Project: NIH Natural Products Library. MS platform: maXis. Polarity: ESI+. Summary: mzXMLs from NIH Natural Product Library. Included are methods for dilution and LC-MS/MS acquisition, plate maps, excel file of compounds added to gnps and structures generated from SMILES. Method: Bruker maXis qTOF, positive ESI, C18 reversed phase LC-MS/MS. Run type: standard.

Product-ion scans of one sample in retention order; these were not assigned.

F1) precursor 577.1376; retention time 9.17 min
166.9188:16 168.9403:30 170.9282:27 175.9501:18 186.9464:16 195.1684:17 222.9449:20 240.9611:100 242.9587:69 409.1529:48 411.1423:27 475.1561:21 531.2498:18 575.3746:20

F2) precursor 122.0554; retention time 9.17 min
106.0677:34 107.0717:100 108.1213:8

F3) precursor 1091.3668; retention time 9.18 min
158.9675:5 226.9597:5 240.9588:43 242.9597:8 409.1472:28 410.1528:18 411.1468:20 412.1448:6 439.9674:5 459.9223:5 577.3351:100 578.3409:35 579.3332:63 580.3321:19

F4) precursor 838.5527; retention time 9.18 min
123.1064:16 158.9645:25 190.9127:13 226.9500:100 228.9498:13 256.2624:13 294.9375:17 303.1546:13 314.3026:17 362.9278:45 364.9573:12 431.9185:14 542.3906:14 793.8013:14

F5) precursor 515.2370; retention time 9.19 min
105.0008:31 107.0014:4 107.9992:4 115.0219:34 117.1170:4 119.0163:13 133.0318:18 134.0305:4 143.0163:100 144.0171:19 145.0137:10 161.0284:10 200.8477:4 461.2203:5

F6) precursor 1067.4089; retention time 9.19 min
255.2309:2 265.9679:3 313.1811:7 314.1845:4 315.1786:2 382.2166:2 407.1312:2 537.3904:10 538.3844:4 551.4107:5 553.3676:100 554.3745:29 555.3671:19 556.3600:6

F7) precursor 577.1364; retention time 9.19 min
107.9640:29 138.1355:27 167.9075:27 168.9360:51 170.9351:69 186.9513:29 196.9406:32 240.9581:100 242.9582:61 243.9699:33 256.2367:31 409.1533:39 411.1412:56 574.4244:32

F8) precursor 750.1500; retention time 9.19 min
242.9344:9 489.1856:9 505.2191:10 537.4005:13 566.8792:11 631.4180:12 693.3524:32 694.3752:15 709.3788:100 710.3848:51 711.3774:78 712.3792:25 712.4346:11 712.5755:10

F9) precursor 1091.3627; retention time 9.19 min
155.1388:4 226.9474:5 240.9608:29 242.9554:14 335.7858:3 409.1449:29 410.1526:6 411.1433:15 412.1425:5 577.3317:100 577.7892:4 578.3339:29 579.3293:53 580.3350:15

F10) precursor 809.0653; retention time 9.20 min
103.8980:22 158.9621:50 222.9811:33 226.9486:84 227.9613:28 296.1094:25 385.2733:25 403.1573:27 431.0703:23 503.0948:28 537.3951:100 538.3930:70 617.3411:34 693.3523:23

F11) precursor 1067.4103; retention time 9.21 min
158.9617:3 313.1817:32 313.3116:3 314.1808:3 510.7079:3 537.3953:8 538.3953:4 539.3890:4 551.3999:6 552.0694:3 553.3708:100 554.3751:37 555.3644:10 556.3663:6

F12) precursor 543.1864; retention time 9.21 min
110.8618:22 163.9467:24 164.9344:43 180.9476:62 218.9937:34 222.9895:37 234.9558:25 236.9588:38 275.0374:31 329.1109:46 330.1098:28 423.1594:26 509.1516:28 540.3924:100

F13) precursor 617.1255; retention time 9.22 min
162.9362:50 180.9434:32 230.9977:24 240.9583:100 241.9590:37 242.9527:56 245.0144:26 329.1058:36 409.1503:36 410.1460:26 411.1489:25 577.3310:49 578.3410:26 579.3246:26

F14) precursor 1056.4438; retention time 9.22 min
537.3940:100 538.3967:88 539.3949:33 540.3948:11 541.3996:2

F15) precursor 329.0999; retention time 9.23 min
116.9305:72 118.9218:35 134.9412:49 136.9343:57 162.9361:100 164.9296:44 167.0112:42 180.9480:65 182.9394:88 190.9632:41 202.9644:44 216.9837:53 220.9793:61 230.9961:42

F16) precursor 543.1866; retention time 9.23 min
160.9339:30 162.9339:53 164.9311:37 180.9458:100 182.9429:37 216.9832:27 218.9971:43 230.9994:30 236.9538:28 261.0439:32 329.1045:47 333.1071:31 540.3989:60 541.3932:47

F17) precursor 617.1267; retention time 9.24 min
162.9382:47 180.9442:83 194.9254:42 202.9695:66 216.9794:49 218.9749:37 218.9972:38 222.9903:45 240.9562:94 242.9598:100 409.1417:55 411.1429:46 577.3329:41 578.3400:41

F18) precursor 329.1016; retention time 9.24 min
104.9149:35 116.9293:65 134.9409:75 136.9370:45 153.0241:43 162.9343:100 164.9298:74 180.9438:96 204.9642:33 208.9698:37 216.9841:62 218.9796:42 222.9759:49 234.9909:39

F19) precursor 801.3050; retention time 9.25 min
162.9395:41 180.9447:37 234.9536:46 284.3377:35 421.1592:37 459.2778:81 543.3893:42 543.8806:91 544.3789:100 544.8754:41 545.3663:43 677.3415:42 749.3515:48 750.3553:41

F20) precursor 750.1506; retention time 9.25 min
106.9511:16 237.1131:18 240.9626:16 283.2581:19 322.8564:19 341.8490:16 345.8014:19 537.3856:19 617.3513:17 694.3662:20 709.3798:100 710.3801:77 711.3785:49 712.3727:29

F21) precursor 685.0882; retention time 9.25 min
106.9552:21 121.0196:17 153.0093:19 188.9898:18 233.0090:18 239.0878:20 361.2292:17 427.3390:18 479.9401:20 515.9615:18 537.3958:100 538.3857:45 619.5836:18 683.4432:20

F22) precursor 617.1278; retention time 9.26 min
162.9362:23 182.9403:17 208.9765:20 216.9851:33 218.9695:18 222.9477:17 230.9975:16 240.9560:100 241.9626:27 242.9566:31 329.1070:21 403.1416:27 409.1457:47 577.3309:29

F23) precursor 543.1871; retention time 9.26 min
162.9374:72 219.9780:78 222.9943:68 231.0094:76 233.0108:72 234.9553:62 249.9677:59 259.0258:65 329.1094:83 331.1037:92 403.1387:61 539.4130:81 540.4026:100 541.3913:89

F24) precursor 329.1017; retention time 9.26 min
134.9405:51 136.9372:31 138.9345:41 146.9420:31 162.9360:80 180.9466:100 182.9395:52 192.9790:39 216.9872:38 218.9937:38 220.9811:47 222.9731:37 245.0101:37 329.0992:32

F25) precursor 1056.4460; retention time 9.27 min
369.2081:1 537.3929:100 538.3973:98 539.3945:42 540.3947:11 541.3932:3

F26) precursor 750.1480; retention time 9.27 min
219.0962:30 237.0703:26 240.9585:26 305.2304:26 332.8131:27 527.5085:38 537.4045:53 655.3486:28 680.1471:33 693.3404:33 705.7180:37 709.3807:61 710.3763:100 711.3903:51

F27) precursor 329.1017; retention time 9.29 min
116.9324:81 118.9442:41 130.9956:33 134.9393:59 144.9395:37 146.9575:35 162.9373:100 164.9322:45 178.9279:52 204.9842:35 211.0725:32 218.9719:35 227.8549:33 245.0101:38

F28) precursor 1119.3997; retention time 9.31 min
166.9805:20 226.9605:18 265.9680:16 439.8753:17 499.2765:17 536.4965:18 536.9622:17 536.9991:22 537.3975:100 538.3987:49 539.4012:32 553.4125:16 607.3094:16 615.7156:21

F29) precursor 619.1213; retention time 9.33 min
158.9549:44 160.9308:45 162.9341:44 170.9368:48 196.9463:69 218.9968:73 222.9601:46 240.9608:86 242.9550:100 275.0483:46 411.1526:69 537.3930:47 577.3411:75 579.3329:50

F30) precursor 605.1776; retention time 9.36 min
180.9483:19 232.0591:19 232.9574:22 252.9691:19 321.9595:14 347.8104:21 371.1657:14 386.8730:20 441.0994:24 537.3658:29 537.4020:100 537.4376:16 538.4006:50 603.4263:16
